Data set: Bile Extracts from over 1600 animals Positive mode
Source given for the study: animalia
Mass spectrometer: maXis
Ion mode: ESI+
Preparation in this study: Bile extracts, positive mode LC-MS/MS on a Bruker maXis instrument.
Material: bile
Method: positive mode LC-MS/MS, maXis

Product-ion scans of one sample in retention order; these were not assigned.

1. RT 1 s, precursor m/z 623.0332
540.007/9999;623.031/8603;477.990/4329;558.017/3672;475.993/2696;393.969/2474;455.989/2145;413.977/1503;331.954/1469;415.971/1317;541.013/1134;289.942/858;351.961/821;457.980/698;290.928/507;353.954/503;333.950/496;287.943/452;329.960/447;247.935/439;478.990/433;395.963/417;373.963/416;291.939/402;204.974/392;125.990/390;269.941/385;559.016/385;349.961/372;311.948/359;245.934/338;416.959/335;248.982/328;267.942/325

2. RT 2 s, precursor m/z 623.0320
540.007/9999;623.032/9542;477.988/4538;558.018/3479;393.971/2573;475.995/2383;455.987/2057;413.975/1772;415.973/1669;541.005/1388;331.953/1242;289.944/959;351.958/948;457.982/667;353.953/593;333.947/534;478.988/524;329.956/500;290.930/482;287.946/465;291.937/446;391.974/435;559.020/429;269.939/412;373.964/403;349.964/391;125.989/384;247.930/381;395.965/372;309.953/369

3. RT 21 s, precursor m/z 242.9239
104.104/9999;241.152/7724;112.047/4567;114.064/3122;136.072/1481;176.068/1421;100.074/1337;154.082/1319;137.047/1041;165.042/1041;140.064/837;182.069/804;123.044/753;177.097/745;214.129/736;132.053/685;165.060/685;168.102/677;153.096/660;195.113/660;111.063/643;143.109/643;211.107/643;185.090/635;165.103/626;132.083/601;136.097/601;223.116/584;120.042/575;155.061/567

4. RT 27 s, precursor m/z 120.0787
103.051/9999;120.081/2544;104.055/2512;104.040/714;102.951/542

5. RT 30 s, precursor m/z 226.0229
120.079/9999;114.065/4011;103.052/3010;209.126/1932;142.079/1752;121.081/1159;125.063/1159;112.048/933;105.056/893;119.046/879;145.085/600;112.983/593;210.135/566;120.030/560;126.051/560;167.089/539;181.139/539;183.146/539;140.078/526;135.068/520;178.953/493;141.103/486;197.028/486;152.102/473;111.094/466;183.103/460;117.048/453

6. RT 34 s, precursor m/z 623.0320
623.029/9999;540.008/9420;477.986/5220;558.015/4455;393.969/3007;475.990/2232;455.994/2013;280.094/1737;541.003/1737;289.943/1495;413.974/1395;415.973/1214;221.016/1138;296.066/1075;333.951/975;457.982/922;104.102/919;214.007/886;494.008/860;351.955/830;478.980/798;204.977/789;331.952/783;290.930/606;477.899/606;416.957/600;291.944/579;353.956/579;415.934/576;373.955/570;476.994/559;395.957/556;287.949/544;520.004/502;236.992/487;269.928/479

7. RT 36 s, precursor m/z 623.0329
540.011/9999;623.032/8985;477.992/3245;558.018/2966;393.966/2701;475.994/2235;280.092/1619;455.990/1555;415.972/1522;413.967/1466;221.014/1444;331.957/1296;541.016/1214;351.962/988;289.947/956;290.927/843;352.953/797;416.958/790;411.981/638;280.041/573;125.986/570;373.963/543;559.023/496;557.939/490;479.003/476;457.984/455;178.946/443;329.953/441;296.068/434;287.951/432;395.964/416;291.929/400;353.958/381;268.986/372;204.974/367;435.986/365

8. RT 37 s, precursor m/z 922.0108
922.013/9999;280.091/4492;296.068/4011;104.105/3000;236.999/1269;221.010/802;199.044/795;258.075/782;236.960/688;258.106/601;264.031/595;390.133/588;136.043/568;698.103/561;187.965/548;254.162/508;789.990/508;298.075/501;666.015/501;291.030/495;190.014/488;429.940/488;104.066/481;320.898/481;330.090/475;243.096/468;240.110/454;299.110/454;170.026/448;633.016/448

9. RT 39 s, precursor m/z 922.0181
922.007/9999;280.088/3925;296.065/3545;104.108/2217;236.998/1778;221.014/938;298.058/785;114.894/702;258.119/702;521.109/597;170.028/591;403.990/584;476.016/584;291.980/542;281.085/521;175.008/507;750.131/507;431.103/493;464.132/479;647.134/479;360.037/472;494.004/472;602.238/472;347.923/466;522.150/466;686.215/466

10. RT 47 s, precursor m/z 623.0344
540.006/9999;623.032/8759;477.992/3743;558.016/3668;393.971/2572;475.991/2083;413.974/1684;415.973/1595;455.988/1583;541.007/1329;289.945/811;331.953/778;351.956/754;395.967/686;373.964/656;353.952/637;291.935/596;478.972/592;246.922/560;415.934/554;457.978/528;269.939/480;280.087/477;287.948/455;311.950/444;559.009/415;416.969/401;290.926/384;329.956/380;352.945/379;309.957/345

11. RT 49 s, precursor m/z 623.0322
623.034/9999;540.007/9790;477.989/4223;558.020/3096;393.967/2295;475.990/2263;455.989/2060;415.971/1620;413.975/1580;331.952/1555;541.005/1266;351.963/904;457.980/677;289.939/612;559.021/582;478.994/574;291.938/563;125.990/511;247.929/511;329.956/501;353.951/500;204.974/499;311.943/490;395.965/482;391.973/448;373.958/447;269.939/435;494.007/392;287.940/385;274.923/362;290.929/362;248.982/348

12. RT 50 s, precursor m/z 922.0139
922.014/9999;677.966/369;258.110/366;280.094/357;296.065/316;104.108/259;280.055/232;221.022/230;453.984/192;195.073/187;219.141/187;777.306/182;304.159/173;704.813/170;486.042/163

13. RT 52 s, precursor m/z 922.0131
922.016/9999;789.980/248;258.110/240;280.093/226;545.933/163;275.096/154;791.003/152;297.069/150;245.119/144;295.033/144;322.907/144;275.986/142;427.974/142;355.943/140;483.239/140

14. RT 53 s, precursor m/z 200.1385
114.063/9999;99.043/1247;198.124/1161;139.074/1012;152.081/912;136.078/726;182.048/707;153.137/695;124.048/646;154.078/608;115.071/583;122.066/565;152.053/559;98.059/540;138.047/534;150.055/496;97.006/490;182.100/490;112.054/484;140.108/484;153.067/441;124.027/428;137.106/422;140.086/422

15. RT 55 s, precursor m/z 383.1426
152.070/9999;180.065/6528;198.072/4780;252.070/1550;365.124/1037;138.054/952;287.088/773;156.068/718;198.041/718;335.117/708;199.077/653;255.071/638;247.113/623;120.041/593;142.047/568;275.099/548;181.060/543;199.043/529;253.050/523;153.036/514;254.163/503;301.059/498;114.059/493;215.079/489;252.022/483;273.079/483;153.077/478;233.202/453;274.094/453;259.109/449;105.069/444;269.101/444;160.099/429;179.079/429;192.067/419;183.086/414

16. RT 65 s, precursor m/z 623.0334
540.007/9999;623.032/9814;477.989/4049;558.018/3303;475.994/2600;393.969/2216;455.989/2113;415.972/1721;331.954/1594;413.976/1553;541.009/1370;351.960/935;269.939/628;289.942/628;457.990/593;478.986/593;291.938/542;353.952/530;333.951/517;559.015/496;290.923/489;287.949/471;329.955/406;494.001/392;373.953/391;395.965/386;204.974/384;416.956/380;371.969/367;125.989/354;247.931/337;311.948/334;332.935/332;349.963/331

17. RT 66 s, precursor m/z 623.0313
623.031/9999;540.007/9542;477.988/3666;558.016/2722;475.993/2257;393.971/2016;455.986/1876;415.973/1374;413.976/1355;331.954/1232;541.008/998;351.960/780;457.985/774;289.944/673;269.937/649;287.949/633;290.928/616;478.980/447;353.956/430;395.966/426;559.018/425;333.947/383;247.933/362;311.944/362;291.940/350;329.963/348;373.964/343

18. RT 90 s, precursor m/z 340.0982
146.057/9999;297.084/1545;120.079/1230;166.086/1120;240.093/875;279.081/812;163.046/726;120.046/702;97.060/670;251.078/631;293.128/599;299.123/583;100.073/568;121.060/568;128.071/560;145.063/560;178.069/560;223.086/544;205.057/536;218.065/536;215.082/528

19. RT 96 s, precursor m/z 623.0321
540.005/9999;623.032/9607;477.989/4019;558.015/3378;393.969/2728;475.995/2485;455.987/2031;413.974/1592;415.972/1550;541.011/1383;331.954/1364;351.960/945;457.983/787;289.943/666;269.937/572;478.984/553;333.945/542;291.938/536;373.964/519;290.928/518;353.953/497;287.950/464;329.956/453;559.022/448;352.943/447;274.931/437;395.965/384;476.995/364;292.928/348;125.990/341;309.953/337

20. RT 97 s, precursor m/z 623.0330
540.005/9999;623.033/8598;477.989/4017;558.017/3324;393.971/2672;475.992/2420;455.988/1930;413.976/1602;415.970/1484;541.007/1319;331.954/1083;351.962/890;289.941/811;457.986/599;353.957/556;290.925/521;478.979/519;125.990/496;395.964/471;559.022/452;333.947/446;287.947/431;373.963/419;602.025/370;248.981/362;391.974/360;291.936/350;411.989/347;329.955/346;245.938/344;204.971/338;274.935/337;456.989/324

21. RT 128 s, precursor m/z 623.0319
540.005/9999;623.032/8914;477.988/4253;558.019/3348;475.992/2582;393.971/2363;455.987/2132;413.976/1889;415.971/1663;331.954/1250;541.006/1199;351.959/962;457.985/807;289.939/642;125.990/543;395.965/510;329.958/489;287.944/489;290.926/480;311.951/466;353.959/465;478.993/450;352.945/447;602.026/439;291.939/424;559.020/417;274.927/414;269.939/390;416.963/378;349.963/362;333.949/352;494.004/347;476.998/343;373.956/338;354.946/337;245.934/336

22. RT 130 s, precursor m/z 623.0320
540.006/9999;623.031/8966;477.989/4246;558.017/3824;393.971/2815;475.993/2653;455.986/2164;415.973/1797;413.975/1623;331.954/1482;541.016/1250;351.959/1138;457.985/981;289.943/811;353.957/720;287.948/666;269.936/661;478.987/578;291.938/542;333.944/475;559.011/470;311.953/449;329.956/445;292.925/442;125.989/432;290.928/423;352.943/418;373.960/403;391.976/399;371.967/356;476.998/347

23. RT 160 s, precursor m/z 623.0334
540.009/9999;623.032/9099;477.990/3994;558.017/3775;393.972/2698;475.994/2285;455.990/2020;331.954/1442;415.973/1386;413.978/1232;541.011/1089;351.959/881;457.976/865;289.949/738;290.928/619;478.989/588;333.950/522;274.937/518;125.988/494;349.965/472;353.954/460;287.951/453;291.937/442;269.943/434;494.004/392;557.927/384;395.967/382;391.972/376;204.978/372;247.931/354;311.943/350;373.964/342;414.962/340;352.948/339

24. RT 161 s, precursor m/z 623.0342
540.007/9999;623.032/9415;477.991/4307;558.017/3209;475.995/2846;393.972/2752;455.987/2047;413.976/1735;415.972/1683;541.005/1315;331.955/1183;351.960/1107;289.944/893;291.941/683;457.984/662;353.956/611;395.967/547;476.996/543;333.946/525;290.927/518;287.944/516;329.956/479;559.019/463;269.934/455;373.968/452;391.977/439;311.944/426;292.921/424;349.960/416;478.989/408;456.979/393;125.991/371;352.938/370;411.986/368;274.931/364;309.950/354

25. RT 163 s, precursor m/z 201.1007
201.101/9999;160.062/1472;187.075/1039;185.073/640;186.082/574;199.096/460;105.069/451;108.943/368;173.072/342;127.996/324;123.038/302;184.026/302

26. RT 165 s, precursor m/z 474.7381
226.154/9999;129.099/7187;217.078/5873;237.121/4423;245.079/4004;226.121/3105;341.218/3069;181.057/2885;227.156/2849;244.164/2422;116.067/1922;199.066/1916;328.111/1894;233.132/1445;130.099/1324;300.125/1296;463.177/1268;197.130/1261;265.117/1132;227.099/1019;325.220/983;299.133/976;245.053/969;248.053/954;229.126/947;440.303/918;442.174/912;218.088/904;346.127/883;193.100/876;377.089/876;200.059/862;263.134/848;342.204/840;349.181/840;219.100/833

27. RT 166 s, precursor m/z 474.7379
226.154/9999;217.080/7743;129.101/5854;245.075/4936;341.218/3051;237.119/2107;265.104/2003;116.067/1972;181.060/1876;227.160/1742;102.050/1660;114.062/1556;328.109/1482;157.061/1474;199.065/1451;245.045/1415;197.130/1362;347.123/1302;136.069/1266;154.052/1154;229.118/1147;244.166/1131;273.099/1110;346.140/1035;348.089/1035;256.058/991;254.118/945;463.175/945;156.072/931;213.119/923;346.102/923;325.227/908;157.090/893;213.164/893;219.111/893;172.071/856

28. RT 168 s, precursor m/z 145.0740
145.075/9999;128.047/6869;129.047/947;104.052/851;117.057/529;128.014/455;105.055/303;115.045/288;119.070/248

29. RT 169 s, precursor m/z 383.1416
136.038/9999;196.061/6996;166.047/4206;150.055/2496;351.118/2363;152.067/1982;214.070/1738;180.066/1648;138.054/1643;301.071/1526;184.064/1431;154.048/1251;254.103/1240;319.082/1235;273.084/1219;301.038/1203;231.079/1086;351.086/1060;228.070/938;259.069/917;230.078/911;274.083/906;231.050/864;241.087/853;333.111/810;245.092/806;108.044/784;189.072/768;189.094/747;239.078/747;244.100/731;337.096/715;227.072/710;182.075/699;131.072/678;167.035/678

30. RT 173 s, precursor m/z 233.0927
187.084/9999;155.060/6381;171.054/4782;201.062/4289;173.066/3003;183.055/2942;172.063/2849;145.072/1721;156.058/1540;188.093/1188;172.037/1147;144.068/1034;131.060/1027;202.068/1007;189.069/974;132.043/934;130.066/867;214.054/801;128.051/760;161.069/754;174.071/734;188.072/694;146.060/654;203.075/627;159.053/587;159.088/580;163.070/527;202.046/520;117.069/507;143.035/500;157.081/494;166.055/494;176.063/474

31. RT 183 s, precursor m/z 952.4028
358.169/9999;226.118/4987;359.172/1717;341.146/1553;245.077/931;261.125/920;243.108/656;244.093/618;198.129/566;227.125/482;466.201/471;227.110/435;342.141/411;595.222/411;115.081/409;342.113/407;351.162/299;355.150/264;596.233/257;340.143/238;138.049/235;324.105/233;217.089/231;321.172/229;297.148/220;608.177/215;204.094/213

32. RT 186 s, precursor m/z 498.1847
255.111/9999;180.066/6122;301.119/4362;283.109/2370;227.119/2323;256.113/2104;462.167/2057;183.118/1854;208.056/1774;241.091/1726;420.166/1605;267.122/1581;444.159/1435;152.052/1362;327.096/1330;198.081/1315;416.165/1282;269.176/1274;302.114/1274;257.115/1266;119.086/1250;311.102/1177;253.071/1153;242.095/1121;434.155/1072;462.129/1064;297.152/1032;241.067/1016;287.199/1016;360.125/1008;277.136/1000;197.059/984;268.093/976;262.130/959;224.082/951;162.048/944

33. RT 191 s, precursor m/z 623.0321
540.006/9999;623.032/8657;477.990/4715;558.018/3279;475.994/2760;455.987/2532;393.972/2251;415.972/1778;413.978/1514;331.954/1387;541.007/1218;351.957/1033;457.982/795;289.942/749;353.956/628;245.938/608;333.951/600;125.989/539;373.962/510;329.960/499;291.936/463;292.924/458;478.988/451;311.943/425;287.945/420;269.936/416;290.926/405;416.953/387;411.987/377;391.976/369;395.967/369;352.944/368;349.958/359;559.020/353;274.934/320

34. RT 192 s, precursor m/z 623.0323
540.006/9999;623.032/8461;477.989/4025;558.016/3245;393.971/2311;455.988/2064;475.991/2015;413.978/1838;415.970/1569;331.951/1287;541.010/1045;351.958/696;289.943/673;395.969/607;457.983/588;291.933/564;391.973/520;290.928/501;416.961/451;353.955/444;478.987/435;269.936/432;329.959/424;292.922/407;333.952/393;373.967/391;287.947/375;245.936/372;247.927/365;371.966/336;602.033/335;311.948/329;274.933/329;354.938/327

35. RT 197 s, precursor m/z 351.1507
256.095/9999;255.110/5336;228.101/3693;284.092/3286;273.122/3232;241.096/2268;240.089/2159;257.099/2138;287.133/2057;242.099/1866;227.122/1765;180.062/1616;283.109/1487;213.095/1385;197.075/1357;227.085/1330;287.087/1242;255.061/1208;229.132/1195;181.069/1147;301.085/1147;197.101/1093;288.101/1080;137.065/1066;214.112/1066;214.077/1059;270.109/1039;253.098/1032;286.071/1011;136.072/1005;239.082/991;285.094/984;302.101/950;254.070/937;259.115/930;301.110/923

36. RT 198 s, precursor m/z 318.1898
241.097/9999;256.097/4165;226.074/3967;283.106/3149;255.112/2405;213.101/2264;240.088/2016;242.102/1570;229.096/1407;227.118/1155;212.096/837;227.076/711;198.079/488;257.100/480;210.092/448;284.107/437;225.064/404;228.100/396;162.055/375;200.108/348;148.058/316;214.099/268;130.049/263;211.083/249;238.091/234;136.073/228;239.082/227;209.105/222;268.086/217;197.075/213;228.073/204;185.107/204;230.102/200

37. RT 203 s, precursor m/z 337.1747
164.069/9999;136.073/2839;165.074/1974;182.074/1406;137.078/1260;137.045/1108;241.096/908;148.077/871;214.096/871;337.177/745;138.024/709;188.098/709;228.104/709;258.135/677;168.075/672;187.085/666;146.063/662;317.103/656;256.108/651;134.031/646;275.132/646;258.116/625;231.082/614;124.078/609;294.084/588;174.085/567;290.108/556;170.096/541;194.114/541;125.079/536;255.112/525;320.200/520;149.037/514;131.084/509;244.094/509;305.112/499

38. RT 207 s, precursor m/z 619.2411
255.111/9999;540.007/7968;301.115/6493;477.990/2649;558.016/2275;393.970/1850;475.994/1810;455.986/1776;256.115/1722;302.123/1346;413.979/1268;331.955/1164;283.107/1040;415.977/926;241.100/651;351.960/641;541.003/622;257.128/543;395.965/529;227.119/528;457.985/498;269.936/491;291.940/473;289.943/454;125.991/401;391.970/358;116.068/352;212.102/343;411.983/329;227.075/318;303.125/308;240.090/302;292.925/293;352.940/289;133.095/282;287.947/265

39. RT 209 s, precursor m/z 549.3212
460.250/9999;335.235/8949;478.262/3320;461.253/3161;317.224/2600;336.238/2383;227.142/1792;253.157/1317;208.064/1299;126.019/1252;353.245/1070;479.261/969;209.131/945;225.165/933;462.253/624;235.147/623;378.171/593;318.228/574;211.147/562;199.147/551;496.270/530;352.158/510;157.099/478;480.263/386;307.240/375;197.131/369;159.117/341;279.172/328;337.243/322;183.115/319;228.147/312;185.132/298;497.276/296;354.251/272;293.190/245;514.282/244

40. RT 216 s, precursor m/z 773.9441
462.266/9999;480.276/4394;498.287/3122;463.269/3042;337.251/1484;481.280/1288;516.297/1205;499.290/914;464.268/871;338.255/405;482.278/389;517.300/378;500.288/308;319.241/270
